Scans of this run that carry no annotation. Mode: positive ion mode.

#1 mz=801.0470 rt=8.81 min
Dominant: 226.954 362.924 799.535 801.043
Intermediate: 158.961 184.890 216.926 226.880 498.908 778.026

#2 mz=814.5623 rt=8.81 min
Dominant: 814.551
Intermediate: 117.093 200.950 226.945 337.100
Minor: 164.926 447.289 553.355 566.884 812.559

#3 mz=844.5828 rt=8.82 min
Dominant: 844.578
Intermediate: 200.954 226.949 365.141 756.990 815.550 840.900 841.234 841.569 842.253

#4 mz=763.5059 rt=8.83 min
Dominant: 226.950
Intermediate: 87.043 113.142 140.075 284.812 352.794 352.892 624.747 761.847 763.501

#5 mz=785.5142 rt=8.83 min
Dominant: 785.516
Intermediate: 226.952 783.527
Minor: 87.043 762.512 763.011 763.517 763.837 782.874 783.041

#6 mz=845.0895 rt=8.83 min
Dominant: 845.085
Intermediate: 90.976 226.951 841.235 841.568 841.910 842.106 842.576 842.602 843.584

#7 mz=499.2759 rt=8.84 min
Dominant: 226.949
Intermediate: 90.973 158.966 320.859 430.907 497.389
Minor: 81.083 101.072 284.814 366.147

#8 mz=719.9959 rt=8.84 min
Dominant: 720.001
Intermediate: 158.963 184.887 226.951
Minor: 117.093 243.949 352.800 675.935 717.026 717.907

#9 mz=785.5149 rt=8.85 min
Dominant: 785.515
Intermediate: 783.038 783.532
Minor: 87.044 158.965 226.951 733.996 762.508 763.008 763.518

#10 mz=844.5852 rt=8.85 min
Dominant: 844.584
Minor: 158.963 184.890 226.953 365.141 822.239 840.901 841.574 842.085 842.608

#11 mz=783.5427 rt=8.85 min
Dominant: 87.045 226.948 762.508 763.013 783.536
Intermediate: 320.861 739.517 763.523 779.519 780.568

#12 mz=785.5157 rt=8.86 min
Dominant: 785.514
Intermediate: 783.035 783.539
Minor: 87.045 216.923 762.510 763.011 763.510 764.194 764.512

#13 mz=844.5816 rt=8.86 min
Dominant: 844.582
Minor: 313.199 365.137 822.895 840.881 841.235 841.573 841.913 842.107 842.602

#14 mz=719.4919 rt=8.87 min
Dominant: 719.493
Minor: 157.118 184.889 213.116 315.365 423.253 667.095 717.030 717.225 717.534

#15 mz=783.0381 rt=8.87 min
Dominant: 87.044 762.507 763.012 783.028
Intermediate: 200.119 226.951 229.140 654.928 763.523 780.521

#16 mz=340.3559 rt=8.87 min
Dominant: 340.357
Intermediate: 338.103
Minor: 83.051 111.081 111.113 155.135 264.945 322.308 323.315 338.333

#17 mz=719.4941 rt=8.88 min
Dominant: 719.493
Minor: 81.033 99.080 157.124 184.888 206.143 226.955 243.940 717.014 717.527

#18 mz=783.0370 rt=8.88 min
Dominant: 762.500 763.008 763.517 783.039
Intermediate: 87.044 203.127 226.953 734.001 734.498 764.006

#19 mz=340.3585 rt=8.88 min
Dominant: 338.106 340.354
Intermediate: 142.118 163.079 338.342
Minor: 125.093 135.005 153.164 279.116 298.924

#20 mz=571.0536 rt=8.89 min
Dominant: 571.055
Minor: 81.030 117.091 184.887 186.126 200.953 226.949 306.210 336.928 525.731

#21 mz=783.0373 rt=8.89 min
Dominant: 87.046 762.508 763.003 763.503 783.034
Intermediate: 184.889 226.952 229.141 739.513 779.527

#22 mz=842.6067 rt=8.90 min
Dominant: 117.092 175.132 226.948 244.166 840.292 840.901 842.602
Intermediate: 313.195 362.920 430.909

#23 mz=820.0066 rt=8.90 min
Dominant: 226.952 785.513 786.020 786.517 816.062
Intermediate: 414.780 764.535 816.564 817.062 817.568

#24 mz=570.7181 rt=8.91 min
Dominant: 570.718
Minor: 82.948 184.885 252.882 273.198 291.218 436.026 507.344 568.533 569.060

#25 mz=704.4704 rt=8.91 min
Dominant: 704.475
Intermediate: 158.960 200.949 226.952 362.923 430.912 498.901 702.486
Minor: 293.209 683.456

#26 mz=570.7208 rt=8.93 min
Dominant: 570.720
Minor: 158.959 226.954 244.156 282.282 311.306 353.803 545.690 567.870 568.866

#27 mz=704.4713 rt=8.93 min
Dominant: 704.468
Intermediate: 226.951 430.911
Minor: 117.091 158.966 200.950 681.471 681.969 701.992 702.494

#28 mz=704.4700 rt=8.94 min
Dominant: 704.472
Intermediate: 226.953
Minor: 157.124 158.964 362.922 430.910 566.900 682.484 701.994 702.497

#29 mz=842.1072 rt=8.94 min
Dominant: 226.952 842.104
Intermediate: 87.046 158.962 200.961 216.921 233.175 252.870 839.591 839.921

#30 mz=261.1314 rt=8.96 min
Dominant: 261.131
Intermediate: 90.976
Minor: 147.078 179.109 205.123 206.111 211.906 244.117

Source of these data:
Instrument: maXis
Run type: blank
Study: Danone fermentation study
Repository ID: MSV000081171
